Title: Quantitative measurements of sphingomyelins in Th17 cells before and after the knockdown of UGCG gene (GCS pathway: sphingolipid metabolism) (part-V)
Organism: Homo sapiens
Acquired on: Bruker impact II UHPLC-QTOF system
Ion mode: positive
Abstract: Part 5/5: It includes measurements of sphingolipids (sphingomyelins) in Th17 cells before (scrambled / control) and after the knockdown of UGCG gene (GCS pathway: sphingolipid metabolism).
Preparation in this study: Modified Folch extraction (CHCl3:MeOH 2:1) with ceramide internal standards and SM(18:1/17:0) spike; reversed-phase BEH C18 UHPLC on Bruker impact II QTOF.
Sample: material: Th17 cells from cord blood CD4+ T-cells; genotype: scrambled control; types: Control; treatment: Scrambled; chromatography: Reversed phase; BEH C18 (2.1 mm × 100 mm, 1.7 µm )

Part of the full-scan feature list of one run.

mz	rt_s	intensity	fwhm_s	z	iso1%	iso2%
619.428	373	2.0e3	4	1	64	-
788.754	373	1.3e3	4	-	-	-
496.227	373	1.1e3	3	-	-	-
212.894	373	9.3e2	23	-	-	-
363.307	373	9.1e2	23	-	-	-
655.500	373	9.0e2	4	-	-	-
638.471	373	8.7e2	11	-	-	-
412.263	373	8.4e2	3	-	-	-
363.073	373	7.8e2	3	-	-	-
492.399	373	7.8e2	2	-	-	-
546.504	374	1.2e3	3	-	-	-
598.499	374	1.1e3	8	-	-	-
832.521	374	1.0e3	5	-	-	-
375.343	374	8.4e2	27	-	-	-
377.322	374	8.3e2	7	-	-	-
944.548	375	3.3e3	8	1	53	-
960.519	375	2.3e3	8	1	57	-
916.502	375	1.9e3	7	1	54	-
911.554	375	1.6e3	4	1	64	-
792.581	375	1.6e3	3	1	59	-
841.607	375	1.5e3	8	2	76	-
592.465	375	1.3e3	5	-	-	-
764.517	375	1.2e3	4	-	-	-
565.417	375	1.2e3	10	-	-	-
650.508	375	1.1e3	3	-	-	-
776.570	375	1.0e3	4	-	-	-
946.413	375	1.0e3	3	-	-	-
932.471	375	9.9e2	7	-	-	-
222.890	375	8.8e2	20	-	-	-
667.451	375	8.2e2	3	-	-	-
876.563	375	5.2e3	6	1	50	15
906.462	375	4.1e3	6	1	54	-
676.520	375	3.8e3	5	1	43	-
932.425	375	3.0e3	5	1	38	24
760.344	375	2.5e3	5	-	-	-
760.213	375	2.2e3	7	2	64	-
950.482	375	1.8e3	6	1	62	-
924.396	375	1.4e3	5	-	-	-
554.510	375	1.2e3	4	-	-	-
694.163	375	1.2e3	5	-	-	-
764.546	375	1.1e3	5	-	-	-
889.563	375	8.9e2	3	-	-	-
922.396	376	2.9e3	5	-	-	-
896.432	376	2.7e3	5	1	47	81
760.942	376	2.4e3	4	-	-	-
796.073	376	2.2e3	4	-	-	-
761.477	376	2.0e3	5	-	-	-
930.426	376	2.0e3	6	1	59	-
761.419	376	2.0e3	4	3	76	-
761.075	376	1.8e3	4	-	-	-
760.834	376	1.7e3	4	-	-	-
986.518	376	1.7e3	5	-	-	-
761.321	376	1.6e3	4	-	-	-
864.563	376	1.5e3	4	-	-	-
761.268	376	1.4e3	4	-	-	-
762.802	376	1.2e3	4	-	-	-
402.775	376	1.1e3	4	-	-	-
948.414	376	1.1e3	6	-	-	-
818.631	376	1.1e3	5	-	-	-
762.365	376	1.0e3	3	-	-	-
762.123	376	9.1e2	3	-	-	-
834.521	376	8.4e2	4	-	-	-
881.512	376	2.2e3	5	1	78	108
920.398	376	2.1e3	6	1	56	-
855.499	376	1.6e3	5	-	-	-
856.493	376	1.5e3	5	-	-	-
869.499	376	1.5e3	4	1	71	-
924.467	376	1.4e3	5	-	-	-
958.472	376	1.4e3	5	-	-	-
762.062	376	1.1e3	3	-	-	-
762.187	376	1.1e3	4	-	-	-
759.948	376	1.0e3	4	-	-	-
762.717	376	9.8e2	3	-	-	-
733.501	376	9.8e2	39	-	-	-
1002.492	376	8.6e2	4	-	-	-
875.534	376	8.4e2	5	-	-	-
976.484	376	7.8e2	3	-	-	-
880.453	377	3.8e3	6	1	55	78
854.537	377	2.4e3	5	1	50	69
757.049	377	2.4e3	4	-	-	-
760.359	377	2.2e3	6	-	-	-
725.551	377	1.9e3	15	-	-	-
764.531	377	1.5e3	5	-	-	-
761.796	377	1.4e3	5	-	-	-
856.443	377	1.3e3	4	-	-	-
820.097	377	1.2e3	8	-	-	-
734.920	377	1.1e3	4	-	-	-
735.772	377	9.9e2	3	-	-	-
843.485	377	9.9e2	3	-	-	-
734.988	377	9.1e2	3	-	-	-
833.524	377	8.0e2	4	-	-	-
864.473	377	4.6e3	5	1	54	63
816.545	377	2.2e3	5	1	58	-
857.496	377	1.7e3	5	1	55	-
904.411	377	1.5e3	5	-	-	-
734.207	377	1.1e3	3	-	-	-
890.650	377	1.1e3	3	-	-	-
593.413	377	1.1e3	13	-	-	-
735.390	377	9.9e2	4	3	78	-
759.489	377	9.6e2	2	-	-	-
792.612	377	8.5e2	4	-	-	-
623.455	377	8.5e2	10	-	-	-
788.466	377	8.1e2	6	-	-	-
748.520	378	3.0e3	4	1	53	-
838.551	378	1.6e3	15	1	65	-
896.381	378	1.2e3	5	-	-	-
639.433	378	9.5e2	6	-	-	-
925.470	378	8.8e2	2	-	-	-
712.283	378	5.0e3	4	1	57	49
719.597	378	3.3e3	4	1	43	-
870.421	378	2.1e3	6	1	56	55
1073.294	378	1.7e3	4	1	86	53
739.542	378	1.7e3	7	-	-	-
845.528	378	1.7e3	5	1	73	-
1072.293	378	1.4e3	4	-	-	-
894.385	378	1.3e3	5	-	-	-
906.412	378	1.3e3	4	-	-	-
828.486	378	1.2e3	3	-	-	-
822.629	378	1.1e3	5	-	-	-
734.690	378	1.1e3	5	-	-	-
331.265	378	9.7e2	7	-	-	-
770.504	378	8.8e2	3	-	-	-
592.410	378	8.7e2	6	-	-	-
308.049	378	7.6e2	4	-	-	-
830.469	379	4.8e3	4	1	44	42
627.530	379	3.3e3	4	1	43	-
806.503	379	3.1e3	5	1	65	30
783.632	379	2.4e3	5	1	48	-
852.450	379	2.3e3	4	1	36	85
868.424	379	2.3e3	5	-	-	-
600.436	379	1.6e3	5	-	-	-
789.466	379	9.3e2	17	-	-	-
880.497	379	8.8e2	3	-	-	-
554.453	379	8.3e2	4	-	-	-
646.519	379	8.1e2	3	-	-	-
776.554	379	4.6e3	5	1	49	-
812.514	379	4.3e3	4	1	48	-
892.291	379	4.3e3	4	1	81	86
746.620	379	3.9e3	4	1	56	29
641.463	379	1.3e3	4	-	-	-
601.439	379	1.1e3	4	-	-	-
602.437	379	1.1e3	6	-	-	-
861.504	379	9.7e2	6	-	-	-
892.391	379	8.7e2	3	-	-	-
742.396	379	8.6e2	5	-	-	-
805.538	379	8.1e2	3	-	-	-
596.568	380	2.7e3	4	1	46	-
905.763	380	2.2e3	5	1	88	34
819.595	380	1.6e3	11	-	-	-
837.610	380	9.9e2	3	-	-	-
830.677	380	7.9e2	3	-	-	-
706.570	380	6.0e3	5	1	44	17
796.615	380	4.5e3	5	1	53	14
679.476	380	1.4e3	29	-	-	-
453.263	380	1.2e3	4	-	-	-
869.429	380	1.1e3	3	-	-	-
643.465	380	1.0e3	4	-	-	-
314.321	380	9.0e2	3	-	-	-
284.292	380	7.9e2	7	-	-	-
551.382	381	5.7e3	6	1	39	-
402.282	381	2.0e3	5	1	32	-
357.298	381	1.6e3	5	-	-	-
618.625	381	1.4e3	4	-	-	-
660.484	381	1.1e3	33	-	-	-
667.451	381	9.6e2	9	-	-	-
677.469	381	9.4e2	23	-	-	-
306.034	381	9.4e2	3	-	-	-
829.460	381	8.6e2	6	-	-	-
610.179	381	8.3e2	6	-	-	-
603.534	381	5.4e3	6	1	46	-
581.557	381	4.1e3	5	1	48	-
619.512	381	3.5e3	4	1	44	-
703.496	381	8.1e2	4	-	-	-
809.648	382	3.7e3	7	-	-	-
535.407	382	2.5e3	6	1	39	-
793.523	382	2.0e3	5	1	45	59
757.616	382	1.9e3	7	1	52	-
671.479	382	1.1e3	4	-	-	-
529.457	382	1.0e3	3	-	-	-
664.813	382	7.7e2	4	-	-	-
694.461	382	7.5e2	5	-	-	-
794.600	382	2.4e3	4	1	63	-
687.453	382	1.8e3	4	1	53	-
814.473	382	1.3e3	5	-	-	-
840.634	382	1.1e3	8	-	-	-
788.515	383	3.1e3	8	1	55	-
775.538	383	2.9e3	4	-	-	-
796.517	383	1.6e3	3	-	-	-
821.572	383	1.3e3	3	-	-	-
828.452	383	1.2e3	7	-	-	-
876.396	383	9.1e2	3	-	-	-
780.575	383	7.8e2	3	-	-	-
810.650	383	2.0e3	8	-	-	-
806.471	383	1.8e3	9	1	44	72
844.426	383	1.8e3	8	1	48	-
852.431	383	1.8e3	4	1	52	86
839.467	383	1.3e3	5	-	-	-
804.485	383	1.1e3	12	-	-	-
371.237	383	1.1e3	22	-	-	-
847.431	383	1.1e3	4	-	-	-
861.456	383	8.3e2	7	-	-	-
887.555	384	5.1e3	6	1	53	25
834.593	384	5.1e3	4	1	67	-
756.489	384	4.2e3	5	1	54	25
851.567	384	3.4e3	5	-	-	-
780.454	384	3.0e3	5	1	50	44
874.532	384	2.8e3	4	1	55	54
841.243	384	2.5e3	4	1	47	53
802.435	384	2.0e3	4	1	44	57
567.301	384	1.8e3	4	-	-	-
778.470	384	1.6e3	5	1	62	-
662.588	384	1.6e3	4	-	-	-
909.537	384	1.4e3	6	-	-	-
688.520	384	1.4e3	11	-	-	-
861.540	384	1.1e3	5	-	-	-
898.468	384	9.2e2	3	-	-	-
650.475	384	8.6e2	3	-	-	-
970.565	384	8.6e2	3	-	-	-
841.466	384	8.0e2	3	-	-	-
447.343	384	7.6e2	18	-	-	-
786.535	384	3.4e3	5	1	54	-
818.411	384	2.7e3	5	1	45	58
839.245	384	1.8e3	4	1	48	-
851.272	384	1.5e3	4	-	-	-
787.322	384	1.4e3	4	-	-	-
715.506	384	1.4e3	3	-	-	-
913.570	384	1.4e3	7	-	-	-
809.384	384	1.3e3	4	-	-	-
903.530	384	1.2e3	4	-	-	-
849.273	384	1.2e3	6	1	76	-
837.415	384	1.0e3	5	-	-	-
511.142	384	8.5e2	6	-	-	-
773.580	384	7.9e2	4	-	-	-
608.604	385	3.2e3	4	1	39	-
763.525	385	2.3e3	28	-	-	-
729.093	385	2.3e3	4	1	64	87
686.553	385	1.6e3	4	1	53	-
846.425	385	1.2e3	7	-	-	-
773.493	385	1.0e3	7	-	-	-
736.481	385	8.3e2	3	-	-	-
661.510	385	7.6e2	3	-	-	-
595.409	385	3.7e3	5	1	37	-
953.711	385	3.6e3	4	1	62	29
799.400	385	3.1e3	5	1	55	70
736.538	385	3.0e3	42	-	-	-
937.738	385	2.4e3	4	1	62	-
789.541	385	1.2e3	25	-	-	-
412.263	385	1.2e3	58	-	-	-
549.415	385	7.8e2	6	-	-	-
651.141	386	1.5e3	4	1	64	48
879.737	386	1.4e3	4	-	-	-
682.485	386	1.1e3	7	-	-	-
687.436	386	1.0e3	13	-	-	-
591.429	386	9.5e2	17	-	-	-
667.171	386	9.0e2	3	-	-	-
822.629	386	8.8e2	3	-	-	-
581.441	386	8.6e2	7	-	-	-
822.596	386	8.1e2	13	-	-	-
748.522	386	1.8e3	4	1	58	-
326.206	386	1.4e3	65	-	-	-
601.416	386	1.1e3	4	-	-	-
571.425	386	7.8e2	5	-	-	-
751.588	386	7.7e2	10	-	-	-
794.563	387	3.5e3	5	1	68	-
668.257	387	3.2e3	4	1	49	42
921.661	387	9.7e2	7	2	92	-
710.588	387	9.1e2	4	-	-	-
943.675	387	9.0e2	7	2	79	-
809.567	387	8.8e2	8	-	-	-
914.573	387	8.3e2	6	-	-	-
665.500	387	7.9e2	4	-	-	-
848.266	387	7.7e2	3	-	-	-
800.611	387	3.1e3	7	1	64	-
681.481	387	2.0e3	7	-	-	-
657.577	387	1.2e3	6	-	-	-
864.639	387	1.2e3	11	-	-	-
796.615	388	3.7e3	5	1	49	-
655.465	388	1.7e3	4	1	48	-
709.509	388	8.6e2	15	-	-	-
1031.697	388	8.3e2	19	-	-	-
778.569	388	6.0e3	5	1	55	17
567.408	388	2.9e3	7	1	41	-
756.531	388	2.2e3	3	1	53	-
508.372	388	1.1e3	33	-	-	-
551.437	388	9.7e2	7	-	-	-
682.608	388	8.2e2	8	1	64	-
768.628	389	8.3e2	4	-	-	-
559.513	389	3.9e3	5	1	49	-
740.551	389	2.2e3	5	1	58	-
540.531	389	1.6e3	4	-	-	-
578.486	389	1.1e3	4	-	-	-
521.325	389	7.6e2	13	-	-	-
575.487	390	3.0e3	4	1	49	-
562.513	390	1.1e3	4	-	-	-
899.649	390	1.0e3	9	-	-	-
659.401	390	9.8e2	4	-	-	-
689.558	390	9.8e2	24	-	-	-
593.500	390	8.3e2	13	-	-	-
288.217	390	8.1e2	3	-	-	-
745.167	390	7.9e2	5	1	70	-
655.422	390	2.2e3	6	1	58	65
852.430	390	9.9e2	3	-	-	-
291.053	390	9.2e2	41	-	-	-
483.437	390	7.8e2	3	-	-	-
854.430	390	7.8e2	2	-	-	-
792.546	391	5.6e3	5	1	51	-
549.423	391	4.7e3	6	1	51	-
774.536	391	3.7e3	4	-	-	-
811.664	391	1.6e3	6	1	52	-
629.545	391	1.2e3	6	-	-	-
832.488	391	9.8e2	5	-	-	-
425.361	391	9.4e2	15	-	-	-
796.518	391	8.9e2	4	-	-	-
794.595	391	9.7e2	6	-	-	-
744.165	391	8.7e2	6	-	-	-
756.545	392	1.3e3	19	-	-	-
900.150	392	1.1e3	8	2	62	-
644.577	392	1.1e3	6	1	56	-
836.533	392	7.8e2	14	-	-	-
808.521	392	4.0e3	5	1	53	50
618.562	392	2.0e3	4	1	55	-
878.138	392	1.0e3	10	2	105	-
815.555	393	1.2e3	21	-	-	-
681.487	393	9.5e2	3	-	-	-
706.500	393	9.1e2	5	-	-	-
878.540	393	1.5e3	6	-	-	-
569.428	393	1.1e3	4	-	-	-
850.493	393	1.0e3	4	-	-	-
836.568	393	9.8e2	6	-	-	-
810.553	394	2.4e3	7	1	57	-
782.506	394	2.1e3	5	1	65	85
534.519	394	1.8e3	4	1	48	-
574.512	394	1.5e3	4	-	-	-
877.637	394	1.2e3	8	1	88	-
368.217	394	1.2e3	63	-	-	-
717.504	394	1.1e3	9	-	-	-
666.633	394	1.1e3	4	-	-	-
894.512	394	9.9e2	4	-	-	-
826.528	394	7.8e2	3	-	-	-
584.520	394	6.1e3	6	1	43	-
624.231	394	5.2e3	4	1	57	45
691.487	394	2.4e3	11	1	49	-
549.483	394	2.3e3	5	1	50	-
631.412	394	1.1e3	4	-	-	-
675.511	394	1.0e3	15	-	-	-
485.298	394	8.2e2	33	-	-	-
440.478	394	8.1e2	4	-	-	-
671.426	394	8.0e2	4	-	-	-
632.468	395	2.7e3	8	-	-	-
313.270	395	2.1e3	7	1	30	-
430.240	395	2.1e3	71	-	-	-
285.239	395	1.1e3	4	-	-	-
803.657	395	1.0e3	8	-	-	-
567.494	395	8.5e2	4	-	-	-
303.286	395	8.2e2	9	-	-	-
457.268	395	8.0e2	22	-	-	-
406.241	395	7.8e2	27	-	-	-
748.532	395	7.8e2	4	-	-	-
647.459	395	6.0e3	5	1	46	26
745.616	395	5.2e3	5	-	-	-
558.504	395	4.7e3	4	-	-	-
523.468	395	4.2e3	4	1	41	-
818.560	395	3.2e3	4	1	54	-
629.414	395	1.5e3	5	-	-	-
655.560	395	1.2e3	5	-	-	-
1146.313	395	1.0e3	3	1	98	106
399.322	395	8.9e2	6	-	-	-
670.557	395	8.8e2	12	-	-	-
288.216	395	8.4e2	10	-	-	-
569.360	395	8.4e2	32	-	-	-
210.896	395	7.6e2	13	-	-	-
543.337	395	7.5e2	9	-	-	-
626.530	396	3.1e3	5	1	53	-
657.480	396	2.7e3	8	1	59	-
746.501	396	2.4e3	5	1	46	-
740.493	396	1.5e3	5	1	65	-
636.551	396	1.5e3	8	-	-	-
855.623	396	1.3e3	9	2	96	-
840.552	396	1.0e3	2	-	-	-
311.254	396	9.4e2	8	-	-	-
405.346	396	9.2e2	7	-	-	-
834.535	396	8.2e2	7	-	-	-
631.466	396	6.1e3	8	-	-	-
696.644	396	5.3e3	5	1	60	15
610.535	396	2.8e3	9	1	46	-
750.535	396	1.7e3	10	1	63	-
561.519	396	1.6e3	5	1	47	-
641.507	396	1.5e3	6	-	-	-
655.499	396	1.1e3	22	-	-	-
700.565	396	9.6e2	24	-	-	-
681.447	396	7.8e2	5	-	-	-
801.641	396	7.7e2	3	-	-	-
615.490	397	3.2e3	8	1	44	-
633.468	397	1.1e3	7	-	-	-
764.459	397	1.1e3	4	-	-	-
695.481	397	1.0e3	16	-	-	-
674.551	397	8.4e2	6	-	-	-
624.448	397	8.2e2	5	-	-	-
698.503	397	1.1e3	4	-	-	-
620.433	397	1.1e3	32	-	-	-
